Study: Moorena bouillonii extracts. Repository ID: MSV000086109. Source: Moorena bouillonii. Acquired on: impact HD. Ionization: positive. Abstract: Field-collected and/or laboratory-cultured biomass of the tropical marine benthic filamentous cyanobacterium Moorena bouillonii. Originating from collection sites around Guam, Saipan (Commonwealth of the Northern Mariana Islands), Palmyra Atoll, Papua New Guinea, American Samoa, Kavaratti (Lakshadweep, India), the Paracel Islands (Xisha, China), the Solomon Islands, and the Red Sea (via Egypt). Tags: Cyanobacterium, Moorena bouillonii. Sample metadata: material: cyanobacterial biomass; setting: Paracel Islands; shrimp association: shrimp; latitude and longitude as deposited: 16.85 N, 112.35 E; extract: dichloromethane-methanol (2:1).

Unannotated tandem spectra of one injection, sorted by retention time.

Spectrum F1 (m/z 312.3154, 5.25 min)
very strong (> 50 %): m/z 256.2493, 312.3145
medium (5–20 %): m/z 242.2328, 257.2523
weak (≤ 5 %): m/z 88.0440, 102.0622, 243.2363, 310.2977

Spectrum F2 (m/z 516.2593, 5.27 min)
very strong (> 50 %): m/z 398.2753, 434.2533, 436.2509
strong (20–50 %): m/z 435.2570
medium (5–20 %): m/z 399.2786, 400.2733, 437.2542, 438.2482, 480.2805, 516.2587
weak (≤ 5 %): m/z 401.2758

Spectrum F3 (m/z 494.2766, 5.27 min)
very strong (> 50 %): m/z 434.2529, 436.2502
strong (20–50 %): m/z 398.2756, 435.2567, 462.2490, 464.2469
medium (5–20 %): m/z 102.0624, 144.0778, 162.0905, 399.2787, 400.2728, 426.2705, 437.2532, 463.2528, 494.2753
weak (≤ 5 %): m/z 427.2776, 428.2713, 438.2490

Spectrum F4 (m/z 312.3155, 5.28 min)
very strong (> 50 %): m/z 256.2491, 312.3149
medium (5–20 %): m/z 242.2323, 257.2529
weak (≤ 5 %): m/z 88.0441, 102.0623, 116.0796, 258.2548

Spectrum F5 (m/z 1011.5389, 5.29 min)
very strong (> 50 %): m/z 516.2583, 518.2565
strong (20–50 %): m/z 434.2539, 436.2493, 480.2825, 517.2616
medium (5–20 %): m/z 398.2758, 435.2543, 437.2540, 519.2615, 520.2557
weak (≤ 5 %): m/z 438.2464, 481.2854, 482.2818, 521.2537

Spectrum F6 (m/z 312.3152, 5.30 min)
very strong (> 50 %): m/z 256.2492, 312.3149
medium (5–20 %): m/z 88.0447, 102.0622, 257.2523
weak (≤ 5 %): m/z 144.1145, 242.2325

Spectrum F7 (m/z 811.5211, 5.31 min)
very strong (> 50 %): m/z 495.2889, 709.4144, 811.5195
strong (20–50 %): m/z 569.2935, 710.4225
medium (5–20 %): m/z 210.1299, 237.0932, 311.2493, 496.2946, 584.3143, 597.3229, 637.3967, 638.3890, 711.4240, 737.4471, 738.4421, 793.5029
weak (≤ 5 %): m/z 653.3981

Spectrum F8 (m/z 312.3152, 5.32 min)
very strong (> 50 %): m/z 256.2495, 312.3149
medium (5–20 %): m/z 88.0452, 102.0625, 257.2531

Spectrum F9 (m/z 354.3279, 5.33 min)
very strong (> 50 %): m/z 95.0557, 109.0738
strong (20–50 %): m/z 81.0379, 322.2993, 354.3257
medium (5–20 %): m/z 69.0370, 83.0534, 88.0818, 93.0408, 97.0714, 105.0422, 123.0908, 142.0993, 156.1174, 170.1323, 239.2242, 323.3053, 336.3156

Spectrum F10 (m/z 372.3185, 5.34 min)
very strong (> 50 %): m/z 105.0412
strong (20–50 %): m/z 122.0702, 372.3196
medium (5–20 %): m/z 95.0558, 106.0454
weak (≤ 5 %): m/z 107.0597, 119.0590, 123.0773, 123.0886, 135.0889, 148.0533, 218.1354, 302.2355, 312.3184, 316.2571, 354.2721

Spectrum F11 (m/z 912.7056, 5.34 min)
very strong (> 50 %): m/z 912.7067
medium (5–20 %): m/z 262.1257, 409.3231
weak (≤ 5 %): m/z 210.1334, 376.2026, 410.3245, 411.3290, 503.3086, 504.3114, 527.3109, 616.3953, 617.3917, 632.3843, 793.5154, 799.6195, 800.6236, 816.4999, 844.5289

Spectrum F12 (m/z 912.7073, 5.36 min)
very strong (> 50 %): m/z 912.7079
medium (5–20 %): m/z 262.1266, 409.3237, 616.3941
weak (≤ 5 %): m/z 210.1305, 263.1259, 366.1841, 376.1995, 410.3265, 495.2897, 503.3080, 504.3123, 617.3942, 632.3900, 672.5256, 673.5244, 799.6185, 816.5017

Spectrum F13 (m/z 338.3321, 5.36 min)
very strong (> 50 %): m/z 338.3325
strong (20–50 %): m/z 88.0817, 256.2480
medium (5–20 %): m/z 95.0546, 107.0565, 109.0729, 128.0807, 142.0977, 156.1159, 170.1336, 198.1656, 212.1816, 268.2461
weak (≤ 5 %): m/z 74.0651, 83.0543, 96.0588, 100.0466, 169.0423

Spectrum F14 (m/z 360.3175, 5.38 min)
very strong (> 50 %): m/z 105.0413
strong (20–50 %): m/z 360.3175
medium (5–20 %): m/z 106.0447, 122.0700, 256.2487
weak (≤ 5 %): m/z 95.0554

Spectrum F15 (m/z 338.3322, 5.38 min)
very strong (> 50 %): m/z 338.3333
strong (20–50 %): m/z 170.1331, 256.2484
medium (5–20 %): m/z 83.0540, 86.0288, 88.0811, 97.0723, 135.0936, 142.0970, 156.1145, 184.1501, 198.1674, 211.0948, 212.1863, 226.2020, 240.2206, 257.2529, 268.2491

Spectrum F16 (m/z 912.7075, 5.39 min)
very strong (> 50 %): m/z 912.7065
medium (5–20 %): m/z 262.1264, 409.3249, 616.3931, 632.3884
weak (≤ 5 %): m/z 210.1329, 224.1495, 376.2010, 410.3275, 479.2729, 503.3078, 504.3052, 558.4481, 617.3946, 672.5254, 799.6206, 816.5224, 910.5443

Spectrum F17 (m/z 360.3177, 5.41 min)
very strong (> 50 %): m/z 105.0412
strong (20–50 %): m/z 360.3176
medium (5–20 %): m/z 106.0452, 122.0700, 256.2499
weak (≤ 5 %): m/z 103.0254

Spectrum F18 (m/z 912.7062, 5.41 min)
very strong (> 50 %): m/z 912.7070
medium (5–20 %): m/z 262.1262, 409.3237, 616.3981, 632.3901
weak (≤ 5 %): m/z 210.1316, 224.1482, 376.2027, 410.3263, 474.2917, 477.3311, 480.2701, 503.3073, 617.3984, 672.5187, 673.5193, 799.6193, 816.5038

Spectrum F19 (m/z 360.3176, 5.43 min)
very strong (> 50 %): m/z 105.0413
strong (20–50 %): m/z 360.3175
medium (5–20 %): m/z 106.0447, 122.0700, 256.2493
weak (≤ 5 %): m/z 103.0253

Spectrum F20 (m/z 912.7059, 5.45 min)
very strong (> 50 %): m/z 912.7062
medium (5–20 %): m/z 262.1291, 616.3932
weak (≤ 5 %): m/z 210.1324, 224.1477, 263.1315, 376.2022, 409.3197, 410.3221, 479.2719, 503.3047, 504.3164, 558.4510, 617.4000, 618.3946, 632.3916, 672.5148, 799.6270

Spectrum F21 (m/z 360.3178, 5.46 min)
very strong (> 50 %): m/z 105.0414
strong (20–50 %): m/z 360.3175
medium (5–20 %): m/z 106.0452, 122.0701
weak (≤ 5 %): m/z 79.0218, 103.0254, 256.2491

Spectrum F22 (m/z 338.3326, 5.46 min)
very strong (> 50 %): m/z 338.3308
strong (20–50 %): m/z 184.1500
medium (5–20 %): m/z 83.0538, 88.0814, 95.0551, 100.0455, 114.0627, 121.0737, 142.0990, 156.1148, 170.1327, 198.1666, 212.1849, 226.1988, 254.2344, 256.2484, 282.2646, 296.2787

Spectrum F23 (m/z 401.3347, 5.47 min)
very strong (> 50 %): m/z 401.3344
strong (20–50 %): m/z 175.0894, 383.3208
medium (5–20 %): m/z 81.0382, 95.0554, 107.0559, 109.0730, 145.0771, 149.0716, 157.0794, 159.0936, 161.0750, 171.0929, 173.1113, 213.1442, 219.1921, 365.3098, 399.3017

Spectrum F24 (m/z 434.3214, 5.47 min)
very strong (> 50 %): m/z 105.0415, 358.3029
strong (20–50 %): m/z 122.0691, 148.0522
medium (5–20 %): m/z 95.0561, 100.0843, 130.0403, 359.3069, 366.3303, 431.3412
weak (≤ 5 %): m/z 97.0358, 109.0723, 114.1005, 128.0416, 135.0932, 398.2699, 432.3566, 434.3156

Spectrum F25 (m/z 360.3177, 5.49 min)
very strong (> 50 %): m/z 105.0413
strong (20–50 %): m/z 360.3174
medium (5–20 %): m/z 106.0449, 122.0703, 256.2488
weak (≤ 5 %): m/z 103.0253

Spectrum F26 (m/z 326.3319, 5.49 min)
very strong (> 50 %): m/z 326.3314
strong (20–50 %): m/z 256.2492
medium (5–20 %): m/z 257.2522
weak (≤ 5 %): m/z 88.0443, 102.0617, 116.0802, 144.1134, 158.1321, 186.1652, 258.2567, 324.3167

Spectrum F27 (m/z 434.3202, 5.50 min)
very strong (> 50 %): m/z 105.0409, 358.3006
strong (20–50 %): m/z 148.0524
medium (5–20 %): m/z 97.0713, 106.0448, 109.0735, 114.1012, 122.0698, 149.0544, 190.1038, 359.3047, 366.3310, 396.2051, 398.2769, 420.3370, 431.2962, 431.3444, 432.2824

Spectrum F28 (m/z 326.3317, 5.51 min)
very strong (> 50 %): m/z 256.2494, 326.3316
medium (5–20 %): m/z 257.2526
weak (≤ 5 %): m/z 88.0446, 102.0625, 116.0804, 144.1148, 158.1324

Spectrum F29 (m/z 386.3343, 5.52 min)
very strong (> 50 %): m/z 105.0415
strong (20–50 %): m/z 122.0696, 386.3336
medium (5–20 %): m/z 106.0459, 148.0524, 326.3327
weak (≤ 5 %): m/z 91.0253, 93.0387, 97.0709, 119.0588, 135.0915, 163.1268, 190.1024, 204.1201, 218.1393, 246.1693, 247.2246

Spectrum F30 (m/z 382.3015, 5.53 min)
very strong (> 50 %): m/z 105.0409
medium (5–20 %): m/z 95.0552, 97.0719, 121.0737, 122.0718, 135.0924, 145.0773, 146.0963, 171.0963, 173.1121, 185.0753, 185.1137, 199.1284, 260.1833, 326.3325, 362.3487, 363.3427, 382.3004

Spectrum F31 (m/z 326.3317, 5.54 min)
very strong (> 50 %): m/z 256.2492, 326.3315
medium (5–20 %): m/z 257.2524
weak (≤ 5 %): m/z 88.0447, 102.0623, 116.0799, 158.1317

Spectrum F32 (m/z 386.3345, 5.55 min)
very strong (> 50 %): m/z 105.0413
strong (20–50 %): m/z 122.0698, 386.3347
medium (5–20 %): m/z 106.0453, 148.0521
weak (≤ 5 %): m/z 79.0222, 95.0548, 109.0731, 123.0730, 204.1206, 218.1353, 326.3338

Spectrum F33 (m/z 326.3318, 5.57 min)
very strong (> 50 %): m/z 256.2493, 326.3317
medium (5–20 %): m/z 257.2528
weak (≤ 5 %): m/z 88.0449, 102.0624, 116.0800, 158.1316

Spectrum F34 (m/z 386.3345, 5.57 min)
very strong (> 50 %): m/z 105.0413
strong (20–50 %): m/z 122.0703, 386.3347
medium (5–20 %): m/z 106.0448, 148.0530
weak (≤ 5 %): m/z 95.0555, 103.0249, 121.0759, 190.1024, 204.1196, 218.1369, 326.3326

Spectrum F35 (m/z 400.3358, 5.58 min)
very strong (> 50 %): m/z 324.3158
medium (5–20 %): m/z 88.0819, 97.0722, 156.1174, 170.1299, 184.1489, 254.2341, 325.3195
weak (≤ 5 %): m/z 71.0538, 81.0372, 83.0530, 105.0390, 107.0586, 114.0653, 175.0918, 198.1673, 226.1977, 326.3239

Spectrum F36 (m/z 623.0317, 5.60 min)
very strong (> 50 %): m/z 540.0044, 623.0311
strong (20–50 %): m/z 477.9852, 558.0151
medium (5–20 %): m/z 289.9306, 331.9445, 351.9512, 393.9628, 413.9713, 415.9665, 455.9824, 457.9803, 475.9903, 541.0063
weak (≤ 5 %): m/z 353.9471, 395.9588

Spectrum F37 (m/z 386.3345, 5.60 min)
very strong (> 50 %): m/z 105.0414
strong (20–50 %): m/z 122.0699, 386.3334
medium (5–20 %): m/z 106.0445, 148.0520
weak (≤ 5 %): m/z 79.0219, 103.0248, 121.0745, 135.0912, 190.1035, 204.1202, 218.1380, 326.3306

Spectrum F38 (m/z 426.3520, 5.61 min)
very strong (> 50 %): m/z 366.3283
strong (20–50 %): m/z 367.3320, 394.3241
medium (5–20 %): m/z 162.0903, 395.3272
weak (≤ 5 %): m/z 102.0625, 144.0783, 352.3104, 368.3346, 426.3496

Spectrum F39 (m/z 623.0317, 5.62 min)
very strong (> 50 %): m/z 540.0039, 623.0317
strong (20–50 %): m/z 477.9856, 558.0153
medium (5–20 %): m/z 289.9321, 331.9437, 351.9513, 393.9633, 413.9712, 415.9657, 455.9830, 457.9790, 475.9899, 541.0061
weak (≤ 5 %): m/z 125.9654, 269.9237, 290.9159, 373.9576

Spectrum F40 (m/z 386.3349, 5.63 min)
very strong (> 50 %): m/z 105.0412
strong (20–50 %): m/z 122.0702, 386.3341
medium (5–20 %): m/z 106.0446, 148.0527, 326.3324
weak (≤ 5 %): m/z 103.0256, 190.1031, 204.1194

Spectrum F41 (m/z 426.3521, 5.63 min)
very strong (> 50 %): m/z 366.3283
strong (20–50 %): m/z 367.3318, 394.3243
medium (5–20 %): m/z 162.0909, 395.3289
weak (≤ 5 %): m/z 102.0629, 144.0780, 352.3114, 368.3338, 426.3501

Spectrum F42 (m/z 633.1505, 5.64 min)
very strong (> 50 %): m/z 633.1499
medium (5–20 %): m/z 223.0474, 286.9955, 299.0497, 300.0499, 301.0453, 355.0606, 356.0589, 357.0611, 358.0609, 361.0176
weak (≤ 5 %): m/z 224.0485, 225.0280, 226.0254, 266.9821, 284.9958, 359.0243, 373.0969

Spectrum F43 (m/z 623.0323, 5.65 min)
very strong (> 50 %): m/z 540.0045, 623.0320
strong (20–50 %): m/z 393.9640, 477.9855, 558.0150
medium (5–20 %): m/z 289.9308, 331.9445, 351.9518, 413.9714, 415.9670, 455.9832, 457.9786, 475.9900, 541.0064
weak (≤ 5 %): m/z 269.9237, 290.9156, 353.9484, 478.9860

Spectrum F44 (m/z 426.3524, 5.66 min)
very strong (> 50 %): m/z 366.3282
strong (20–50 %): m/z 367.3312, 394.3245
medium (5–20 %): m/z 162.0900, 395.3278, 426.3506
weak (≤ 5 %): m/z 102.0628, 144.0773, 352.3101, 368.3347, 424.3230

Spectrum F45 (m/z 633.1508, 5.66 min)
very strong (> 50 %): m/z 633.1491
medium (5–20 %): m/z 223.0460, 284.9956, 286.9984, 299.0504, 300.0515, 301.0459, 355.0614, 356.0613, 357.0569, 358.0594, 361.0157
weak (≤ 5 %): m/z 224.0459, 225.0427, 281.0379, 283.0389, 285.9965, 371.0944

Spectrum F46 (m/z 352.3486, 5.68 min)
very strong (> 50 %): m/z 352.3483
medium (5–20 %): m/z 88.0813, 142.0979, 156.1162, 170.1327, 184.1495, 198.1667, 212.1839, 282.2671
weak (≤ 5 %): m/z 71.0518, 83.0536, 97.0716, 100.0466, 111.0520, 114.0640, 226.1994, 240.2171, 268.2494

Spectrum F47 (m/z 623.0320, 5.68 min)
very strong (> 50 %): m/z 540.0040, 623.0316
strong (20–50 %): m/z 477.9855, 558.0152
medium (5–20 %): m/z 289.9308, 331.9437, 351.9521, 393.9631, 413.9697, 415.9659, 455.9830, 457.9774, 475.9900, 541.0060
weak (≤ 5 %): m/z 290.9153, 291.9271, 329.9472, 373.9570

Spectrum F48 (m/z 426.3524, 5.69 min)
very strong (> 50 %): m/z 366.3284
strong (20–50 %): m/z 367.3311, 394.3244
medium (5–20 %): m/z 102.0624, 162.0904, 395.3287
weak (≤ 5 %): m/z 144.0766, 352.3136, 368.3348, 426.3507

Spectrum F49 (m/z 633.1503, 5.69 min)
very strong (> 50 %): m/z 633.1525
strong (20–50 %): m/z 357.0598
medium (5–20 %): m/z 223.0467, 224.0484, 227.0262, 284.9960, 286.9961, 299.0486, 300.0495, 301.0513, 352.1523, 355.0599, 356.0608, 366.3229
weak (≤ 5 %): m/z 210.1315, 302.0427, 358.0597, 361.0271

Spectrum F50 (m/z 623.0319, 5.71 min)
very strong (> 50 %): m/z 540.0041, 623.0316
strong (20–50 %): m/z 477.9847, 558.0157
medium (5–20 %): m/z 289.9302, 331.9427, 351.9503, 393.9632, 413.9698, 415.9662, 455.9829, 475.9900, 541.0059
weak (≤ 5 %): m/z 353.9468, 457.9785

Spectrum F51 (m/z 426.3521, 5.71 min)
very strong (> 50 %): m/z 366.3296
strong (20–50 %): m/z 367.3314, 394.3237
medium (5–20 %): m/z 102.0623, 144.0786, 162.0908, 395.3268
weak (≤ 5 %): m/z 71.0162, 95.0558, 105.0407, 114.0991, 123.0910, 130.0633, 157.0793, 396.3269, 423.3189, 424.3246, 426.3518

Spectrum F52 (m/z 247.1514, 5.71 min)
very strong (> 50 %): m/z 124.0610
strong (20–50 %): m/z 148.0630
medium (5–20 %): m/z 107.0323, 125.0653, 165.0921
weak (≤ 5 %): m/z 149.0732

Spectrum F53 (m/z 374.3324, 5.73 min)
very strong (> 50 %): m/z 105.0416, 374.3322
strong (20–50 %): m/z 122.0692
medium (5–20 %): m/z 83.0545, 106.0451, 219.0998, 243.0992, 247.0944, 247.1343
weak (≤ 5 %): m/z 95.0558, 109.0359, 166.1065, 205.0837, 233.1100, 260.1051, 270.2607, 338.3291, 372.2224

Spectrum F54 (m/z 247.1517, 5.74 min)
very strong (> 50 %): m/z 124.0605
medium (5–20 %): m/z 107.0323, 125.0637, 148.0621, 165.0940
weak (≤ 5 %): m/z 186.0923

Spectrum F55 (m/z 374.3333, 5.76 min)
very strong (> 50 %): m/z 105.0411
strong (20–50 %): m/z 122.0697, 374.3349
medium (5–20 %): m/z 95.0555, 97.0722, 106.0439, 219.0972, 245.1168, 247.0933, 270.2668
weak (≤ 5 %): m/z 103.0248, 205.0816, 235.1330, 245.0805, 246.0866, 261.1126, 372.3188

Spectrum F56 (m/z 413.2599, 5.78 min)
very strong (> 50 %): m/z 301.1302, 413.2600
medium (5–20 %): m/z 83.0526, 119.0588, 121.0728, 130.1343, 157.0787, 170.9839, 171.0965, 185.1170, 188.9959, 229.1397, 302.1315, 338.3266, 378.3690, 411.2597, 411.3128, 411.3411

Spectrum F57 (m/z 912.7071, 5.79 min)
very strong (> 50 %): m/z 912.7067
medium (5–20 %): m/z 262.1279, 616.3927
weak (≤ 5 %): m/z 210.1303, 224.1482, 263.1305, 366.1809, 376.2036, 413.2581, 455.3072, 479.2689, 503.3085, 504.3100, 617.3932, 672.5197, 673.5309, 799.6136, 800.6187

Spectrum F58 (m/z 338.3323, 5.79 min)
very strong (> 50 %): m/z 270.2652
strong (20–50 %): m/z 256.2502, 338.3328
medium (5–20 %): m/z 83.0533, 95.0556, 97.0716, 100.0470, 107.0569, 109.0723, 111.0531, 111.0893, 114.0632, 121.0741, 134.0717, 135.0910, 170.1308, 271.2693, 321.3074

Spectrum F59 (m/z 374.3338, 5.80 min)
very strong (> 50 %): m/z 105.0417
strong (20–50 %): m/z 374.3329
medium (5–20 %): m/z 95.0555, 122.0707, 205.0814, 211.1002, 219.0976, 247.0965, 270.2674
weak (≤ 5 %): m/z 100.0834, 123.0130, 123.0888, 165.1413, 191.0651, 251.1287, 257.1164, 261.1147, 372.2544

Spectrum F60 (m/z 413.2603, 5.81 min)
very strong (> 50 %): m/z 301.1293, 413.2596
strong (20–50 %): m/z 188.9958
medium (5–20 %): m/z 170.9839, 302.1343, 411.3324
weak (≤ 5 %): m/z 95.0539, 109.0722, 135.0938, 157.0780, 159.0944, 185.1143, 189.9984, 201.1081, 410.3389

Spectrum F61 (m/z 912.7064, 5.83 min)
very strong (> 50 %): m/z 912.7068
medium (5–20 %): m/z 262.1270, 616.3937
weak (≤ 5 %): m/z 210.1297, 224.1472, 239.0743, 366.1814, 376.2020, 413.2584, 479.2677, 503.3057, 504.3116, 519.3912, 558.4464, 617.3935, 618.3990, 672.5166, 799.6221

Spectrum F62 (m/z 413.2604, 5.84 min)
very strong (> 50 %): m/z 301.1293, 413.2601
strong (20–50 %): m/z 188.9962
medium (5–20 %): m/z 170.9844, 302.1336, 411.3238
weak (≤ 5 %): m/z 93.0385, 95.0549, 105.0406, 116.0429, 119.0588, 121.0731, 129.0436, 137.1105, 185.1135, 187.0915, 295.2339, 394.3108

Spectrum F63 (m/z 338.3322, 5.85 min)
very strong (> 50 %): m/z 270.2665
strong (20–50 %): m/z 97.0718, 338.3326
medium (5–20 %): m/z 83.0537, 93.0393, 95.0553, 97.0349, 100.0459, 107.0578, 111.0520, 114.0636, 121.0742, 135.0923, 149.1087, 163.1261, 256.2478, 303.2916, 321.3028

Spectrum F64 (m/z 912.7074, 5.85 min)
very strong (> 50 %): m/z 912.7060
medium (5–20 %): m/z 262.1292, 616.3932
weak (≤ 5 %): m/z 210.1315, 224.1476, 239.0710, 263.1323, 366.1798, 376.2029, 377.2069, 413.2595, 479.2683, 503.3097, 517.3859, 617.3962, 672.5174, 673.5177, 799.6163

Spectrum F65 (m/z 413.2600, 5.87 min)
very strong (> 50 %): m/z 301.1300, 413.2595
strong (20–50 %): m/z 188.9953
medium (5–20 %): m/z 119.0595, 170.9836, 302.1288, 411.3162
weak (≤ 5 %): m/z 81.0373, 95.0544, 105.0428, 109.0742, 133.0762, 135.0905, 183.0975, 303.1298, 338.3358, 393.3109, 410.3778

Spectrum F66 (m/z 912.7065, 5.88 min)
very strong (> 50 %): m/z 912.7065
medium (5–20 %): m/z 262.1277, 616.3931
weak (≤ 5 %): m/z 210.1300, 224.1472, 263.1304, 366.1811, 376.2026, 413.2625, 479.2673, 503.3064, 558.4445, 617.3968, 672.5200, 673.5259, 757.5786, 799.6155, 800.6207

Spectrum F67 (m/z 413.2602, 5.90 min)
very strong (> 50 %): m/z 301.1289, 413.2592
strong (20–50 %): m/z 188.9971
medium (5–20 %): m/z 170.9857, 302.1298, 411.3166
weak (≤ 5 %): m/z 95.0568, 97.0752, 105.0431, 109.0735, 119.0579, 123.0911, 157.0785, 159.0943, 185.1127, 189.9985, 303.1394, 393.3113

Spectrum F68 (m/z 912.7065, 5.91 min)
very strong (> 50 %): m/z 912.7067
medium (5–20 %): m/z 262.1283, 616.3923
weak (≤ 5 %): m/z 210.1311, 211.1336, 224.1464, 366.1828, 376.2027, 413.2609, 479.2668, 503.3077, 504.3109, 558.4495, 559.4544, 617.3957, 672.5200, 673.5257, 799.6182

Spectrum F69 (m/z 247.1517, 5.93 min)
very strong (> 50 %): m/z 124.0605
strong (20–50 %): m/z 148.0642
medium (5–20 %): m/z 107.0328, 125.0648, 165.0885
weak (≤ 5 %): m/z 65.9995

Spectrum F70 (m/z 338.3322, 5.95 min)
very strong (> 50 %): m/z 284.2826
strong (20–50 %): m/z 270.2654
medium (5–20 %): m/z 83.0541, 88.0445, 97.0714, 100.0460, 102.0628, 121.0738, 256.2500, 285.2859
weak (≤ 5 %): m/z 71.0519, 93.0387, 107.0570, 135.0921, 144.1145, 149.1100, 271.2693, 338.3329

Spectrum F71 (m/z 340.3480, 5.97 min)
very strong (> 50 %): m/z 284.2824, 340.3479
medium (5–20 %): m/z 270.2656, 285.2857
weak (≤ 5 %): m/z 88.0449, 97.0713, 102.0624, 116.0794, 144.1158, 256.2490, 271.2679, 286.2896

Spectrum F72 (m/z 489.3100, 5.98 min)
very strong (> 50 %): m/z 321.1144, 377.1794
strong (20–50 %): m/z 265.0488, 378.1822
medium (5–20 %): m/z 266.0527, 322.1173, 433.2433, 434.2466
weak (≤ 5 %): m/z 147.0928, 189.0114, 323.1199, 379.1833, 487.3696, 489.3099

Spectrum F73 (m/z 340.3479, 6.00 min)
very strong (> 50 %): m/z 284.2821, 340.3474
medium (5–20 %): m/z 270.2653, 285.2856
weak (≤ 5 %): m/z 88.0446, 102.0620, 116.0800, 130.0977, 144.1137, 256.2458, 286.2870

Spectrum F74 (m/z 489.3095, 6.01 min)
very strong (> 50 %): m/z 321.1143, 377.1795
strong (20–50 %): m/z 265.0482, 378.1824
medium (5–20 %): m/z 266.0508, 322.1176, 433.2447
weak (≤ 5 %): m/z 147.0945, 189.0109, 379.1859, 434.2460, 489.3132
